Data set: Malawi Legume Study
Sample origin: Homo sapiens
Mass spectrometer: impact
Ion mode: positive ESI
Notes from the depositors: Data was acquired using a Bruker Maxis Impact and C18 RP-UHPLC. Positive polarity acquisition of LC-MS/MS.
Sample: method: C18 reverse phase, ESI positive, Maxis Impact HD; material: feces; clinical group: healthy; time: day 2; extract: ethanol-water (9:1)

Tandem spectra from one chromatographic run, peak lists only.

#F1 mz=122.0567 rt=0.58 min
major [> 33 %]: 122.0585
minor [≤ 8 %]: 119.0425 120.0793 99.9494

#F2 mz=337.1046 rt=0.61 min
major [> 33 %]: 337.1079
minor [≤ 8 %]: 123.0530 313.1349 281.1608 83.0794 200.9731 211.0330 235.1125 239.0929 220.0069 255.0706 261.0537 269.1567 257.9908 274.0465 100.0759 244.1647 95.0868 279.2159 321.1301 85.0292 200.0349 332.2224

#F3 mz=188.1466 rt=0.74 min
major [> 33 %]: 145.1333 86.0936
moderate [8–33 %]: 128.1057 188.1453 177.0201 169.1296 157.0998 181.9531 184.9241 100.0768 128.9529 146.1382 84.9627 159.0766 87.0992 132.0928 130.0759 119.9495 103.1232 131.9087 178.0287 159.9680 184.0494 90.9446 114.0893 149.0132 162.0977
minor [≤ 8 %]: 125.0910 145.9446 166.9031

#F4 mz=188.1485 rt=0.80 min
major [> 33 %]: 145.1347 128.1069 129.1071
moderate [8–33 %]: 170.0617 153.9529 181.9511 146.1366 86.0991 145.1738 176.0783 136.9577 169.1385 183.0132 161.0665 113.9619 143.9996
minor [≤ 8 %]: 97.9935 128.9570 136.0724 119.9623 162.0068 118.9459 163.9664 188.1446 151.0796 97.0085 182.9478

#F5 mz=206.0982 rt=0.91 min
major [> 33 %]: 188.0698 146.0590 160.0947
moderate [8–33 %]: 144.0832 189.0747 118.0649 145.0777 159.0882 115.0562 157.0127 165.0518 197.0098 206.0981 132.0769 160.0721
minor [≤ 8 %]: 170.0560 175.0064 114.9704 162.9821 143.9968 188.9738 201.0041 189.8957 170.9666

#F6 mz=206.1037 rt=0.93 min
major [> 33 %]: 188.0706 146.0602
moderate [8–33 %]: 144.0763 118.0631 189.0775 132.0818
minor [≤ 8 %]: 145.0824 171.0627 143.0745 171.0814 160.0742 115.0588 189.0207 142.0682 157.0915 133.9720 147.0479 206.1023 195.0130 133.0849 170.0594 184.9612 128.9487 200.9962 162.0128

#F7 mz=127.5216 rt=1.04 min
major [> 33 %]: 114.9640 111.0612 85.9259 87.9430

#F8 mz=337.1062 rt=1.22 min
major [> 33 %]: 337.1059
minor [≤ 8 %]: 84.9586 279.9728 101.0588 195.9649 193.1012 335.1375 240.9071 250.9922 213.0166 244.1060 195.0201 199.0703 301.0263 138.9829 295.0246 278.9172 274.9732 316.9148 320.9878 333.9489

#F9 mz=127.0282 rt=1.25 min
major [> 33 %]: 84.9601 102.9696 85.0010
moderate [8–33 %]: 118.0542 116.9716 82.0598 85.9601 81.0326

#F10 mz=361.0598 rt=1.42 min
major [> 33 %]: 361.0595
moderate [8–33 %]: 165.0244 359.0215 245.0319 343.0458 107.0509 301.0536 263.0108 313.0045 341.0220 224.9827 358.9900 268.0463 342.9953 118.0826 212.9859 232.0265 115.0367 225.9902 339.1205 344.0408 149.0611 163.0771
minor [≤ 8 %]: 86.0960 316.9921 183.0324 209.0109 227.0091 243.0517 338.9721 130.0247 131.0877 189.0047 227.9615 197.0103 209.9617

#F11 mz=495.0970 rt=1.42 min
major [> 33 %]: 361.0598
moderate [8–33 %]: 245.0338 362.0662 227.0209 343.0474 147.0101
minor [≤ 8 %]: 209.0130 363.0632 201.0441 183.0324 341.0734 349.3585 401.1122 263.0402 276.0360 373.0234 292.0956 226.0480 310.9098 493.2264 467.1308 176.9926 268.0453 425.0373 183.0033 282.1459 339.6985 228.0227 274.0773 407.8448 165.0193 340.6884 191.0005 362.2653 399.9522 197.0121

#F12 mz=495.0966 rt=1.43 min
major [> 33 %]: 361.0586
moderate [8–33 %]: 245.0346 362.0644 227.0211 209.0151
minor [≤ 8 %]: 201.0464 183.0297 337.9412 197.0187 365.0677 263.0427 343.0425 344.0571 341.0881 315.0033 225.0379 343.9915 107.0260 319.0177 380.9887 251.0061 147.0122 207.0175 210.0102 200.9534 331.6610 359.1273 157.0397 229.0183 359.0522 360.9603 269.0286 301.0903 373.9590 181.0180 203.0268

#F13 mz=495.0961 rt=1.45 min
major [> 33 %]: 361.0612
moderate [8–33 %]: 245.0347 362.0647 201.0433 246.0375 343.0468
minor [≤ 8 %]: 363.0450 165.0193 245.0042 227.0246 183.0323 203.0279 336.0052 384.9933 340.9101 228.9163 447.2565 263.0433 396.0780 107.0330 198.0209 321.2269 230.1373 318.9606 336.3778 208.0194 384.0740 191.0067 192.1180 409.0515 133.0330 209.0141 327.9774 226.9683 331.9957 362.0129

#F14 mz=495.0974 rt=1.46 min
major [> 33 %]: 361.0606
moderate [8–33 %]: 245.0349 362.0656 343.0480 165.0253
minor [≤ 8 %]: 227.0206 363.0612 361.0152 219.0528 185.0131 225.0538 168.0338 262.9603 360.2592 362.0252 336.0183 124.9941 197.0135 223.0312 235.9474 331.0752 363.0326 473.1844 183.0218 202.0534 231.0412 303.0132 319.0188 364.0625 184.9365 361.8976 475.4530 353.1782 453.3035 166.9936 203.8692

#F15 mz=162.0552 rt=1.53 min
major [> 33 %]: 162.0527
moderate [8–33 %]: 144.0444 108.0144 138.9907 128.0455 129.0177 140.0384
minor [≤ 8 %]: 160.0324 137.9903 115.0555 119.0477 152.9506

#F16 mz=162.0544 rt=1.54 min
major [> 33 %]: 162.0530
moderate [8–33 %]: 134.0588 144.0461 148.0346 107.0464
minor [≤ 8 %]: 147.0429 124.0297 139.9785 110.0684 125.9809 130.0373

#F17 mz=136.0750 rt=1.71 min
major [> 33 %]: 136.0769
moderate [8–33 %]: 105.0330
minor [≤ 8 %]: 124.9750 95.0487 118.9215

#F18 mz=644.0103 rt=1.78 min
major [> 33 %]: 644.0086
moderate [8–33 %]: 602.0188 201.0532
minor [≤ 8 %]: 519.3479 640.9957 207.7555 587.1714 268.9670 465.0223 538.3621 393.7734 479.1330 428.2059 180.1330 410.9286 448.9349 465.0866 313.3455 489.8941 378.0642 603.0140 378.1035 535.1205 541.3849

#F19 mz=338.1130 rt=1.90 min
major [> 33 %]: 338.1080
moderate [8–33 %]: 219.1429 331.2182 317.1945 100.0825 182.0654 226.0213 335.0713 120.0835 121.0863 316.0132 247.1458 155.0843 178.9257 211.0910 297.8507 321.3141
minor [≤ 8 %]: 239.1406 315.2020 176.0657 249.0480 269.0323 292.0712 293.1708 216.9821 251.1548 279.0008 257.0703 270.9142

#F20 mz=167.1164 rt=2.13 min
major [> 33 %]: 84.9600
moderate [8–33 %]: 125.9862 167.1180 162.0092 102.9723
minor [≤ 8 %]: 137.1048 78.9493 138.9901 143.9952

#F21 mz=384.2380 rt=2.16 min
major [> 33 %]: 86.0969 341.2133 384.2348
moderate [8–33 %]: 244.1654 157.1347 185.1259 241.0382 342.2192 314.1701 211.1432 221.1334 169.0966 350.1542 339.8679 183.1467 216.9511 357.2025 295.0606 164.1091 223.1592 376.6578
minor [≤ 8 %]: 344.3147 301.0753 201.0554 350.9825 167.0276 331.2240 363.8629 130.0674 157.0710 192.0646 230.1167 377.1140 166.9133 201.0880 363.9286

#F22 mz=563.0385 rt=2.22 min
major [> 33 %]: 293.0151
moderate [8–33 %]: 294.0155 295.0188 311.0263 156.0102 271.0327
minor [≤ 8 %]: 214.9397 248.0816 187.1472 312.0207 127.1185 224.0222 419.0449 153.1046 372.0373 364.9592 142.9695 334.0045 418.9388 561.4417 477.9163 560.1348 163.0365 337.1963 383.9985 388.9825 541.1133 560.2913 349.0086 365.3646 380.0098 561.2789 292.9470 429.0302 460.8391 213.1418

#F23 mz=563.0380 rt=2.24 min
major [> 33 %]: 293.0133
moderate [8–33 %]: 294.0188 271.0320 311.0238
minor [≤ 8 %]: 295.0120 413.9599 207.0447 296.0172 324.9545 363.0174 493.9557 292.2391 411.4675 278.9283 461.0992 297.1277 203.0519 334.0382 559.1595 199.8396 201.0847 294.0705 243.0351 430.7426

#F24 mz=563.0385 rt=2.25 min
major [> 33 %]: 293.0136
moderate [8–33 %]: 295.0078 271.0277 294.0168
minor [≤ 8 %]: 490.9405 308.9872 439.1809 270.0875 312.0378 547.2556 291.0277 201.9792 458.7165 334.0162 348.1599 205.1336 431.0918 313.0241 316.6677 344.0029 368.0116 484.3817 495.9841 204.0923 359.9599 514.2007 145.0469 534.1751 95.0595 251.1039 363.0103 459.0501 538.9302 561.3540 187.1094 290.0130

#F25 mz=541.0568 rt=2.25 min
major [> 33 %]: 271.0299 156.0089
moderate [8–33 %]: 272.0359
minor [≤ 8 %]: 428.8828 215.1423 184.1837 394.9778 445.8349 159.0766 350.9494 426.9795 515.0209 216.1478 482.1069 512.0729 359.1298 86.0949 168.0314 307.1046 108.0424 439.0201 239.0625 465.0076 492.0598 233.1730 406.6514 190.0330 236.0719 253.0061 171.0853 273.0374 355.0950 482.0269 494.9438 243.0856 306.9212

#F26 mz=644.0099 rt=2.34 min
major [> 33 %]: 644.0075
moderate [8–33 %]: 386.1283 344.1890 641.3280 446.9106
minor [≤ 8 %]: 146.0646 441.7344 503.2599 520.6604 136.9178 391.9033 413.1487 641.4881 339.9894 155.0871 210.9122 244.1187 443.0676 539.6638 172.9626 410.0810 412.0150 443.2017 607.2985 245.9198 485.0752 520.6962 544.8101 556.0352 639.9666 261.1046 163.9996 331.0701 401.0751 421.1653 593.9318

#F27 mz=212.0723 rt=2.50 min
major [> 33 %]: 212.0710
moderate [8–33 %]: 143.9963 193.9703 104.9888 157.9697 115.0814 200.0691 192.9945 111.1068 128.0837 119.0591 177.0595 206.1980 125.9982 194.1162
minor [≤ 8 %]: 203.0505 97.9894 169.9956 192.0155 122.0293 75.0440 158.9828 174.0659 194.9535 162.0087 118.9991 125.9821

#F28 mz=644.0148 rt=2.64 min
major [> 33 %]: 644.0115
moderate [8–33 %]: 640.9938 641.5223
minor [≤ 8 %]: 587.7766 211.1171 260.1021 636.8116 393.0703 592.6553 160.0288 458.9234 602.0508 298.9565 451.1252 144.0660 389.4022 449.3948 197.1254 461.9498 550.7715 445.9111 566.9118 621.8369 509.0508 538.9194 244.1260 307.8667 160.1322 225.0920 245.9158 408.3392 116.0702 230.9875 386.9609 502.9703 326.9794

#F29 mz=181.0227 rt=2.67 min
major [> 33 %]: 181.0232
moderate [8–33 %]: 159.9725 137.9679 83.0509 169.0336
minor [≤ 8 %]: 132.0520 122.0185 176.9794

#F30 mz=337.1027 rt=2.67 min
major [> 33 %]: 337.1026
moderate [8–33 %]: 333.0888 181.0249
minor [≤ 8 %]: 215.0483 185.1346 229.0339 125.1065 335.1986 120.0679 172.1043 268.0317 296.0665 86.0944 258.0548 217.0334 316.0878 321.1285 112.0900 161.0093 142.0892 307.0193 213.0127 230.0355 122.9725 254.0047 271.0606 293.0340 312.9620 213.0610 292.2032 295.1906 170.9765 251.9958 279.1061 328.9629 331.0789
